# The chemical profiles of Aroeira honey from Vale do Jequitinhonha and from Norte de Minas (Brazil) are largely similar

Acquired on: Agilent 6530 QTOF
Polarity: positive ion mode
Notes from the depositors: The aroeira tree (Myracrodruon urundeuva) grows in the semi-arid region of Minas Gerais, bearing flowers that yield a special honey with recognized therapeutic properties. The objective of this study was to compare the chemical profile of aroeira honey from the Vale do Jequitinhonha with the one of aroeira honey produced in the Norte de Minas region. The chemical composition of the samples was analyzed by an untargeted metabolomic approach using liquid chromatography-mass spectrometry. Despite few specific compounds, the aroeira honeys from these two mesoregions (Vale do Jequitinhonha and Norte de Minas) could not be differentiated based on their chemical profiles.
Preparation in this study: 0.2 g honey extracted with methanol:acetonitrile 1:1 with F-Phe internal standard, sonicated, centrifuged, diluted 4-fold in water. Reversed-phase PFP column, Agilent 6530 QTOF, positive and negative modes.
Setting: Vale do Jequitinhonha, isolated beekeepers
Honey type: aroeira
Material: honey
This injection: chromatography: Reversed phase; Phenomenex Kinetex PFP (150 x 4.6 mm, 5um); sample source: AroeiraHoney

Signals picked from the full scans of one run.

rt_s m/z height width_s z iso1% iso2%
126 143.969 3.4e3 5 - - -
126 214.915 3.3e3 3 - - -
126 143.056 3.1e3 4 - - -
126 121.955 3.0e3 5 - - -
126 110.959 1.7e3 4 - - -
126 102.973 1.4e3 4 - - -
126 164.901 1.4e3 3 - - -
126 347.135 1.2e3 4 - - -
126 178.881 1.1e3 5 - - -
126 203.933 1.0e3 4 - - -
126 250.911 1.0e3 3 - - -
126 185.907 9.9e2 4 - - -
126 146.960 3.4e3 4 - - -
126 181.902 2.7e3 3 - - -
126 172.873 2.2e3 4 - - -
126 204.899 2.1e3 5 - - -
126 179.903 1.3e3 3 - - -
126 110.976 1.2e3 7 - - -
126 148.954 1.2e3 5 - - -
126 441.298 1.1e3 11 - - -
126 140.921 9.4e2 5 - - -
127 100.956 2.2e3 7 - - -
127 180.902 2.2e3 5 - - -
127 393.298 1.9e3 29 - - -
127 168.955 1.5e3 6 - - -
127 113.008 1.5e3 4 - - -
127 234.872 1.0e3 5 - - -
127 244.942 1.7e3 6 - - -
127 141.001 1.7e3 2 - - -
127 216.862 1.1e3 6 - - -
128 100.932 1.8e3 10 - - -
128 149.061 1.4e3 5 - - -
128 154.906 1.3e3 8 - - -
129 250.086 1.5e3 6 - - -
129 371.314 9.8e2 5 - - -
129 218.931 1.3e3 14 - - -
129 126.967 1.0e3 10 - - -
130 138.964 3.1e3 6 - - -
130 175.920 1.3e3 6 - - -
130 152.903 2.4e3 5 - - -
130 244.940 1.5e3 3 - - -
130 234.908 1.2e3 5 - - -
130 132.102 9.6e2 10 - - -
131 391.287 2.6e3 4 1 37 -
131 154.976 1.5e3 3 - - -
131 152.980 1.5e3 7 - - -
131 134.893 1.3e3 6 - - -
131 441.802 1.1e3 4 - - -
131 118.086 2.0e3 5 - - -
131 203.054 1.8e3 4 - - -
131 120.907 9.3e2 14 - - -
132 393.294 1.4e3 5 - - -
132 141.000 1.4e3 3 - - -
132 445.796 1.3e3 5 - - -
132 114.067 1.1e3 5 - - -
132 274.142 2.4e3 5 - - -
132 297.239 1.2e3 9 - - -
133 122.096 3.5e3 3 - - -
133 109.944 2.0e3 3 - - -
133 238.117 1.8e3 3 - - -
133 353.302 1.1e3 10 - - -
133 457.273 2.2e3 6 - - -
133 579.363 1.2e3 5 - - -
134 312.096 9.9e2 4 - - -
134 266.842 2.7e3 3 - - -
134 320.869 1.9e3 3 - - -
134 319.116 9.5e2 3 - - -
135 280.820 3.5e3 3 - - -
135 124.923 2.8e3 3 - - -
135 282.816 2.6e3 3 - - -
135 336.844 2.4e3 3 - - -
135 292.846 2.1e3 3 - - -
135 276.871 2.0e3 2 - - -
135 196.877 2.0e3 3 - - -
135 190.911 1.8e3 3 - - -
135 326.815 1.4e3 3 - - -
135 369.277 1.1e3 6 - - -
135 345.146 1.1e3 8 - - -
136 116.892 1.1e3 4 - - -
136 409.271 2.8e3 6 - - -
137 202.070 3.0e3 4 - - -
137 961.971 1.7e3 5 - - -
138 356.085 3.1e3 3 - - -
138 246.094 2.1e3 3 - - -
138 175.119 1.2e3 5 - - -
138 399.188 9.3e2 9 - - -
138 240.942 2.1e3 9 - - -
138 272.122 1.5e3 8 - - -
138 349.161 1.5e3 4 - - -
138 270.099 1.1e3 3 - - -
138 106.972 9.8e2 3 - - -
139 224.113 3.6e3 4 - - -
139 220.110 2.6e3 3 - - -
139 266.123 2.1e3 3 - - -
139 120.954 1.9e3 7 - - -
139 168.075 1.6e3 7 - - -
139 204.086 1.5e3 3 - - -
139 254.115 1.4e3 3 - - -
139 141.959 1.4e3 4 - - -
139 122.058 1.3e3 4 - - -
